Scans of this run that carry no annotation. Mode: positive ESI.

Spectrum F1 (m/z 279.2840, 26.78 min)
peak_list = [(149.1172,50.2),(173.0545,4.9),(201.0804,17.8),(205.1391,36.3),(219.1220,100.0),(223.2556,4.5),(243.2731,7.1)]

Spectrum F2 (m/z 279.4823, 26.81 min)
peak_list = [(149.1388,45.1),(201.1040,20.9),(205.1412,17.6),(219.1427,100.0)]

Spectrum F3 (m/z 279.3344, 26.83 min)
peak_list = [(149.1400,53.8),(201.1699,13.9),(205.0999,23.5),(219.1294,100.0),(261.2985,4.6)]

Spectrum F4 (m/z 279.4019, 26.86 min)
peak_list = [(149.1165,39.4),(201.1880,19.2),(205.1888,19.6),(219.1283,100.0),(233.0858,4.0),(243.1772,15.7)]

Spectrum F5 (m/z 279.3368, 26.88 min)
peak_list = [(149.1164,50.1),(201.1275,14.0),(204.9293,17.6),(205.1545,6.4),(219.1016,100.0),(261.2141,4.8)]

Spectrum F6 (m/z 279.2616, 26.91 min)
peak_list = [(149.1526,45.8),(201.0841,14.0),(205.1385,20.4),(219.1466,100.0),(232.9037,5.6),(261.2020,11.4)]

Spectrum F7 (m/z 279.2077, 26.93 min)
peak_list = [(149.1486,71.2),(201.2034,14.1),(205.0755,18.5),(219.1321,100.0),(237.2930,8.9),(261.2246,4.5)]

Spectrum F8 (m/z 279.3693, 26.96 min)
peak_list = [(149.0934,34.9),(191.1204,4.6),(201.1250,20.3),(205.1577,16.3),(219.1454,100.0),(223.0776,4.7),(261.2011,7.9)]

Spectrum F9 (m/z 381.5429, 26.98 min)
peak_list = [(163.1747,20.1),(181.1720,32.4),(187.1839,23.1),(197.2439,52.1),(199.1940,16.8),(205.1735,23.7),(215.1526,79.8),(225.1803,44.3),(233.2032,17.4),(243.1671,100.0),(247.1846,17.8),(261.1714,75.6),(275.1788,23.0),(279.2086,26.8)]

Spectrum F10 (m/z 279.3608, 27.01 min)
peak_list = [(149.1125,56.4),(189.1479,5.8),(201.0829,22.6),(204.7651,4.6),(205.1175,44.5),(205.2320,7.9),(219.1259,100.0),(223.1938,8.0),(255.8981,5.1)]

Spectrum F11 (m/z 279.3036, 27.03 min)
peak_list = [(149.1305,47.5),(159.1889,6.1),(201.1003,27.6),(205.1358,12.6),(215.2731,5.6),(219.1187,100.0),(243.1434,5.6)]

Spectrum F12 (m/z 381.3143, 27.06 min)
peak_list = [(179.1901,21.8),(181.1464,22.0),(187.1516,34.5),(197.1542,33.8),(199.1906,13.7),(201.1511,24.7),(215.1582,86.0),(225.1102,20.4),(233.1926,22.4),(243.1916,100.0),(261.1833,69.3),(275.2063,22.0),(279.1509,15.8),(293.2295,20.1)]

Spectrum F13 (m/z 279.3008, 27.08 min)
peak_list = [(149.1116,40.8),(201.0971,12.1),(205.1416,23.4),(211.0397,4.4),(219.1277,100.0),(255.8983,4.5)]

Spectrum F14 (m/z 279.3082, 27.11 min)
peak_list = [(149.1255,39.2),(201.1470,11.4),(205.1091,24.3),(219.1281,100.0)]

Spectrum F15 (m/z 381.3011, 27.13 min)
peak_list = [(161.1397,9.0),(169.1789,17.6),(181.2273,19.6),(197.1547,40.5),(199.1833,28.6),(215.1906,59.7),(217.1323,9.1),(225.1680,29.7),(229.2343,9.9),(243.1985,100.0),(247.1804,14.9),(261.1685,54.7),(275.2800,28.0),(279.1650,17.2)]

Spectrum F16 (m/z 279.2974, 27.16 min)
peak_list = [(149.1329,81.1),(167.1431,8.4),(201.0931,8.3),(205.1260,13.3),(219.1223,100.0)]

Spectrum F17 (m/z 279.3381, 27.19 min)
peak_list = [(149.1138,25.3),(201.1235,19.9),(205.1326,14.3),(219.1222,100.0),(220.0858,4.1)]

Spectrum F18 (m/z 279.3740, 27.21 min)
peak_list = [(149.1413,72.6),(201.1552,35.1),(205.0591,31.6),(205.2548,7.6),(219.0747,100.0),(223.1489,22.4),(233.2234,15.1),(260.9922,4.8)]

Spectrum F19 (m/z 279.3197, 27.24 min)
peak_list = [(149.0860,30.1),(194.0824,4.8),(201.1041,16.3),(205.1172,7.4),(215.1170,4.5),(219.1208,100.0)]

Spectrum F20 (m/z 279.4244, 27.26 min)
peak_list = [(149.1059,47.0),(201.1601,15.5),(205.1801,20.0),(219.1042,100.0),(221.1483,4.0)]

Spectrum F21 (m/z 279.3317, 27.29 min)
peak_list = [(149.1262,43.0),(201.1114,15.7),(205.1887,21.3),(215.1179,4.8),(219.1125,100.0)]

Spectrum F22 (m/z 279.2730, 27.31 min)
peak_list = [(149.1119,37.2),(201.2306,4.0),(205.1490,12.9),(219.1173,100.0)]

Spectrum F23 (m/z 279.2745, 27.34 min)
peak_list = [(149.1261,29.5),(205.1528,24.1),(215.1541,5.4),(219.1193,100.0)]

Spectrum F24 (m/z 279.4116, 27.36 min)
peak_list = [(149.1137,38.3),(163.1973,4.6),(167.0872,4.8),(201.1165,18.3),(205.1372,21.6),(219.1331,100.0),(223.2439,7.6),(233.2107,5.8)]

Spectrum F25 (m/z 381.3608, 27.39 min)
peak_list = [(163.1747,14.8),(169.1211,16.4),(173.1365,17.9),(181.2121,36.3),(197.1299,35.1),(199.1632,19.0),(201.2347,17.6),(215.1818,45.1),(221.1737,13.6),(225.1741,49.6),(243.2011,96.1),(261.1889,100.0),(275.1870,20.8),(293.1915,26.7)]

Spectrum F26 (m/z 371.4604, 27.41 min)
peak_list = [(111.1381,34.4),(129.1742,100.0),(147.1617,58.7),(241.2317,33.4),(245.2420,5.7),(246.2732,5.9),(259.2682,39.7),(354.2573,4.8),(355.0843,12.4)]

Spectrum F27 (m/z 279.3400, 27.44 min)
peak_list = [(149.1118,43.1),(194.0544,4.8),(195.1806,5.0),(201.1633,30.4),(204.2128,4.0),(205.1053,25.5),(219.1282,100.0),(223.1172,5.2),(243.2378,9.5),(261.2938,7.7)]

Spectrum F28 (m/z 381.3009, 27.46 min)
peak_list = [(163.2012,14.0),(181.1850,14.0),(187.2321,22.5),(189.1040,9.3),(197.1728,25.6),(199.2209,26.8),(201.1438,11.6),(215.1544,59.5),(225.1458,30.1),(243.1718,100.0),(247.2047,9.0),(261.2126,57.1),(275.1597,12.0),(363.3637,16.6)]

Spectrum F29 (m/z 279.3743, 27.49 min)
peak_list = [(149.1542,55.9),(167.0858,5.9),(189.1167,5.9),(201.1112,20.1),(205.1854,29.1),(219.0642,100.0)]

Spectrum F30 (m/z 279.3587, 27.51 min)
peak_list = [(149.1252,30.6),(197.1484,4.0),(201.0909,13.0),(205.1310,22.4),(219.1402,100.0)]

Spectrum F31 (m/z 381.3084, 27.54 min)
peak_list = [(157.1446,10.3),(173.1180,11.5),(181.1649,26.0),(187.1665,23.7),(197.2369,23.6),(201.2261,11.3),(215.1830,49.5),(225.1419,32.0),(243.1898,100.0),(261.1893,62.5),(275.1306,27.0),(311.2951,9.5),(363.3589,11.9),(371.3311,7.4)]

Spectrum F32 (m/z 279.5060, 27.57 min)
peak_list = [(149.1562,28.2),(201.0928,7.3),(203.1597,5.0),(204.8156,7.5),(205.1331,30.2),(219.1071,100.0),(243.2864,4.4)]

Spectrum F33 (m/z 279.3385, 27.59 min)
peak_list = [(149.1293,36.8),(201.1381,21.1),(205.1365,15.4),(219.1349,100.0),(261.1235,6.2)]

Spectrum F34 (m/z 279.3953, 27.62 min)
peak_list = [(149.1375,37.9),(201.1816,12.8),(205.0909,11.2),(219.1156,100.0),(243.1696,7.0)]

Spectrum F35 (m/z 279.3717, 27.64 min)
peak_list = [(149.1725,70.0),(201.0774,18.8),(205.0334,30.4),(219.1358,100.0),(233.1169,8.0),(261.1520,7.4)]

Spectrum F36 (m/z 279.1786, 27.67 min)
peak_list = [(149.1313,51.4),(197.1350,9.4),(201.1304,11.5),(205.0691,20.1),(219.1362,100.0),(233.2421,7.0),(261.2109,6.7)]

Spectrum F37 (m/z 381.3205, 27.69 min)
peak_list = [(163.1454,29.7),(181.2003,43.0),(183.2008,12.6),(197.1445,41.7),(199.1960,17.3),(201.0822,14.9),(205.1520,14.3),(215.1569,76.9),(225.1683,41.8),(243.1933,100.0),(261.1818,75.0),(275.2265,47.2),(293.2039,26.5),(363.3338,13.9)]

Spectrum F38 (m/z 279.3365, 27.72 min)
peak_list = [(149.0794,9.5),(187.2236,4.2),(201.0474,14.1),(205.1299,11.7),(219.1235,100.0)]

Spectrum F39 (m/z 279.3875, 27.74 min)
peak_list = [(119.0234,5.4),(149.0835,49.3),(201.1109,14.2),(205.0836,21.4),(215.1794,4.1),(219.1436,100.0),(261.0615,4.4)]

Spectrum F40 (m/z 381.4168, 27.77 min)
peak_list = [(181.1659,21.6),(187.1987,12.3),(197.2006,47.9),(199.2312,18.4),(201.1875,23.7),(203.1014,12.5),(215.2043,62.2),(225.1597,60.0),(233.2443,13.0),(243.2002,100.0),(247.1978,14.0),(261.1823,61.3),(275.2178,19.2),(293.1931,14.4)]

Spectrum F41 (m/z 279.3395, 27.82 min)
peak_list = [(149.1133,64.6),(201.1320,13.7),(205.1493,37.5),(219.1596,100.0),(223.2106,5.2),(261.1796,4.7)]

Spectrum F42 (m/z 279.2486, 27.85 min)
peak_list = [(149.0902,78.7),(171.2218,7.7),(201.0948,19.8),(205.0974,24.0),(219.1360,100.0),(243.2623,5.3),(261.2036,8.2)]

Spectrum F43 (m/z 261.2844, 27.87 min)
peak_list = [(173.1584,9.6),(192.0176,5.0),(197.0697,13.4),(199.1533,11.4),(201.1649,17.4),(202.9295,7.7),(215.1855,52.1),(219.1488,14.1),(225.1444,14.2),(233.1957,13.0),(242.7744,5.3),(243.1395,100.0)]

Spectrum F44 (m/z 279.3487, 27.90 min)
peak_list = [(149.1443,34.5),(187.1794,4.1),(201.1601,17.3),(205.1800,16.0),(219.1335,100.0)]

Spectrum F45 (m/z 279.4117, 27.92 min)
peak_list = [(149.1249,49.5),(189.2107,4.8),(201.0775,11.1),(201.2538,5.0),(205.0774,26.9),(219.1358,100.0)]

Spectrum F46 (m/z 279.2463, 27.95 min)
peak_list = [(149.1188,57.0),(201.1398,21.4),(205.1232,19.6),(219.1248,100.0),(223.1484,6.9)]

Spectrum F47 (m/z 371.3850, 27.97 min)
peak_list = [(147.1532,100.0),(148.0188,9.9),(205.2106,8.5),(223.0856,4.3),(234.8665,5.8),(241.2189,30.7),(247.2107,8.4),(259.2165,52.3),(285.8051,5.3),(302.8983,7.3),(354.9294,4.5),(355.1903,17.6),(369.2733,6.5)]

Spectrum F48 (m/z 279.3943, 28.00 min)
peak_list = [(109.1015,5.5),(149.1237,44.8),(201.1710,11.5),(205.2060,16.6),(219.1115,100.0),(225.1794,4.2),(243.2204,7.4),(261.2535,4.1)]

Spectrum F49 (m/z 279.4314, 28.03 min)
peak_list = [(149.1099,50.3),(201.1810,17.2),(205.0896,12.0),(215.2267,6.2),(219.1205,100.0),(219.2733,11.8),(220.1482,7.1),(243.1795,4.9)]

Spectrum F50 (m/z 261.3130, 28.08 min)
peak_list = [(159.1676,9.2),(161.1479,7.8),(169.1258,10.6),(173.1481,8.2),(197.1618,6.8),(199.1599,18.1),(201.1500,12.4),(203.1814,17.8),(215.1633,65.5),(217.2028,4.7),(219.1701,5.4),(225.1878,14.7),(243.1887,100.0)]

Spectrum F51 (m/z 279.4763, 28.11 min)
peak_list = [(149.0644,34.9),(181.2256,4.2),(191.1119,6.0),(201.0791,22.6),(205.1389,27.0),(215.1984,7.8),(219.1291,100.0),(243.1836,9.0)]

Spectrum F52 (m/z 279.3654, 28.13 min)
peak_list = [(149.1170,50.4),(201.1322,13.3),(205.1612,15.8),(219.1363,100.0),(243.1483,6.7),(261.2507,4.8)]

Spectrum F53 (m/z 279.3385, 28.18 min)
peak_list = [(149.1082,43.2),(189.2420,5.4),(201.1602,29.7),(205.1137,20.2),(219.1437,100.0),(243.1392,4.9)]

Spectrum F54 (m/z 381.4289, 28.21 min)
peak_list = [(173.1756,12.5),(181.1734,17.4),(197.1864,40.6),(199.1565,15.8),(201.1481,19.1),(205.2535,12.6),(215.1512,37.5),(225.2255,44.9),(243.1922,100.0),(257.2045,13.4),(261.1563,78.5),(275.2079,47.5),(279.2107,15.8),(293.2200,19.3)]

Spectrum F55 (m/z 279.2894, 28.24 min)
peak_list = [(149.1180,29.9),(201.1415,10.8),(205.1859,7.7),(219.1223,100.0),(222.1169,5.3)]

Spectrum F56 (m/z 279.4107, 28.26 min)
peak_list = [(149.0987,24.5),(201.1106,14.9),(205.1404,33.2),(219.1201,100.0),(243.1180,5.8)]

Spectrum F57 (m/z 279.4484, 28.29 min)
peak_list = [(149.1390,45.6),(201.1074,25.0),(203.8669,4.5),(205.1617,29.9),(215.1796,5.2),(219.1315,100.0),(221.0041,8.8)]

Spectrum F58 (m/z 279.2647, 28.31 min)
peak_list = [(149.0868,21.6),(205.0889,13.0),(219.1357,100.0),(234.2732,5.4)]

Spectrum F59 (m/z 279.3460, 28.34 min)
peak_list = [(149.1382,27.8),(201.1752,19.5),(205.0856,31.3),(219.1416,100.0),(243.1398,5.9),(255.9607,5.1),(260.2108,4.7)]

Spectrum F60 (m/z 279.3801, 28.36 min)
peak_list = [(149.1262,63.7),(173.1237,10.4),(201.0804,17.1),(205.0954,35.6),(219.1489,100.0),(242.9536,7.6)]

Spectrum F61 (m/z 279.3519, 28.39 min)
peak_list = [(149.1185,24.6),(201.1253,22.1),(204.9171,4.6),(205.1487,7.8),(215.1171,4.8),(219.1223,100.0)]

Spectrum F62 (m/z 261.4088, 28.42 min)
peak_list = [(169.0857,4.4),(173.1627,13.2),(175.1791,7.8),(183.1021,16.6),(187.1538,9.4),(197.1914,9.5),(199.1167,11.4),(201.1898,20.2),(203.1790,4.9),(215.1723,78.3),(220.1169,8.5),(225.1446,9.4),(237.8669,6.0),(243.1835,100.0)]

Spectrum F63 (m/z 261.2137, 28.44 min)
peak_list = [(131.1174,5.8),(181.1480,4.8),(183.0857,4.5),(199.2542,25.5),(201.1899,6.2),(203.0995,11.2),(215.1365,52.1),(243.1575,100.0)]

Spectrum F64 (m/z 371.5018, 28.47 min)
peak_list = [(129.1713,100.0),(147.1555,56.6),(240.8858,6.6),(241.2511,22.5),(259.2123,18.2),(302.9921,6.1),(355.1177,11.1)]

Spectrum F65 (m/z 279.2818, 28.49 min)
peak_list = [(149.1378,35.1),(187.2107,5.2),(201.1309,23.4),(205.1052,5.1),(219.1302,100.0)]

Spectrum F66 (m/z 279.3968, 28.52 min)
peak_list = [(149.1260,48.8),(201.1407,12.7),(205.1152,23.7),(219.1290,100.0)]

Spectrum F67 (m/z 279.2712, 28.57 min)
peak_list = [(149.0869,70.2),(177.0542,9.1),(200.9968,8.1),(204.7952,8.6),(205.1759,15.6),(219.1281,100.0),(243.0858,6.6)]

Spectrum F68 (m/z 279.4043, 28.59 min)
peak_list = [(149.1322,32.8),(201.1846,12.5),(205.1148,12.6),(219.1156,100.0),(243.2634,4.1)]

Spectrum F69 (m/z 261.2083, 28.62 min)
peak_list = [(157.1791,4.4),(173.1019,4.2),(197.1255,30.5),(199.1941,10.4),(201.1554,15.2),(203.1454,12.6),(215.1951,60.3),(217.1314,4.1),(219.1242,9.4),(225.1188,9.9),(233.1680,4.1),(243.1895,100.0)]

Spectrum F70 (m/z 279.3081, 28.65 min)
peak_list = [(149.1171,24.1),(205.1047,17.8),(219.1197,100.0),(261.1284,4.1)]

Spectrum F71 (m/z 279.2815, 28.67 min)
peak_list = [(149.0958,58.0),(201.1181,17.0),(205.1260,21.0),(219.1234,100.0),(261.2524,4.1)]

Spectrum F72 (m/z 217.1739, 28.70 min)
peak_list = [(146.1785,34.1),(174.1175,24.3),(174.9957,100.0),(176.0558,32.3),(192.8665,51.8),(198.0857,59.5)]

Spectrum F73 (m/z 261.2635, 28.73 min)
peak_list = [(173.1788,9.0),(189.2130,10.8),(197.1193,12.2),(199.2181,7.3),(201.0726,7.3),(215.1850,79.2),(219.2008,12.7),(225.1209,18.9),(238.2148,5.6),(243.2102,100.0)]

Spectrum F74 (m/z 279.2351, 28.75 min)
peak_list = [(149.1494,58.1),(201.0991,22.1),(204.9350,9.8),(205.1358,12.1),(219.1289,100.0),(243.2192,5.8)]

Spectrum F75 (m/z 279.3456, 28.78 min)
peak_list = [(149.1177,42.9),(177.1795,4.2),(201.1765,17.6),(204.8222,8.0),(205.1421,29.4),(219.1203,100.0),(225.1796,4.3)]

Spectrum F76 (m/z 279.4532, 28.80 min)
peak_list = [(149.1289,21.0),(201.0987,15.6),(205.1534,11.7),(219.0970,100.0)]

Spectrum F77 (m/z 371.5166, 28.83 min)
peak_list = [(129.1494,100.0),(147.1532,68.8),(241.0034,5.0),(241.2828,30.1),(259.2413,36.7),(355.1676,7.5)]

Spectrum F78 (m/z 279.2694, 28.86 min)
peak_list = [(149.1108,29.6),(201.1252,8.7),(205.1756,12.3),(219.1158,100.0)]

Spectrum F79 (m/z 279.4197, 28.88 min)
peak_list = [(149.0729,44.1),(201.0994,16.6),(205.1448,19.1),(219.1230,100.0)]

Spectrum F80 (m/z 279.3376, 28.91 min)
peak_list = [(121.1563,4.2),(149.1187,75.1),(167.0730,4.9),(194.1480,4.9),(205.1807,36.9),(215.1514,5.2),(219.1294,100.0),(221.0437,9.6),(233.0544,5.5),(238.1480,5.3),(243.2241,4.6),(261.2758,5.1),(277.2733,6.3)]

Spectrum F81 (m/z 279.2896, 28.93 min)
peak_list = [(149.1064,47.5),(172.1169,4.7),(201.1131,33.7),(205.1174,12.7),(219.1285,100.0),(260.2105,4.9)]

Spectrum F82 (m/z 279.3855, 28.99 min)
peak_list = [(149.1064,72.4),(201.1251,17.9),(205.1490,9.9),(219.1034,100.0),(233.1795,5.1)]

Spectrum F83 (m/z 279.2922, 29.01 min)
peak_list = [(149.1135,35.8),(187.1638,5.5),(201.1086,11.8),(205.1108,13.7),(219.1423,100.0),(223.1481,5.4),(261.1515,5.7)]

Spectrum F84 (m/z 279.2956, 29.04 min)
peak_list = [(149.1204,44.3),(201.1139,14.2),(205.1104,18.3),(219.1182,100.0)]

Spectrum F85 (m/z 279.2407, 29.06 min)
peak_list = [(149.1297,53.1),(173.0864,5.8),(189.2421,4.2),(201.1187,11.3),(203.2105,5.1),(205.1732,21.8),(219.1591,100.0),(261.1796,6.4)]

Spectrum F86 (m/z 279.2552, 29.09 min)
peak_list = [(149.1149,22.0),(164.2106,4.1),(201.0387,10.3),(201.1996,4.0),(205.2539,10.4),(215.1568,7.4),(219.1167,100.0),(237.1095,4.5)]

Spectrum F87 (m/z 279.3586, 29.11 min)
peak_list = [(149.1034,44.5),(201.1373,17.9),(205.1926,14.0),(219.1189,100.0)]

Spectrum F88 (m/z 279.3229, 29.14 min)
peak_list = [(149.1390,28.4),(197.0858,4.7),(201.0354,5.5),(205.1692,32.6),(219.1015,100.0)]

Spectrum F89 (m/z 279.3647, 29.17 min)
peak_list = [(91.0858,5.7),(149.1506,49.4),(188.0856,4.4),(194.0858,6.8),(197.2107,6.2),(201.1358,22.7),(205.1323,24.7),(219.1191,100.0),(243.2438,6.1)]

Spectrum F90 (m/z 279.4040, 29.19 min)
peak_list = [(149.0794,19.3),(201.0781,15.2),(205.1316,11.5),(219.1097,100.0)]

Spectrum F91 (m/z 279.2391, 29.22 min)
peak_list = [(149.1446,16.0),(187.1482,6.7),(199.0860,6.4),(201.1671,21.7),(205.1383,11.2),(219.1194,100.0),(261.2659,7.4)]

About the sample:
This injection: method: positive mode, ion trap; run type: blank
Data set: C.lacinia e T. diversifolia
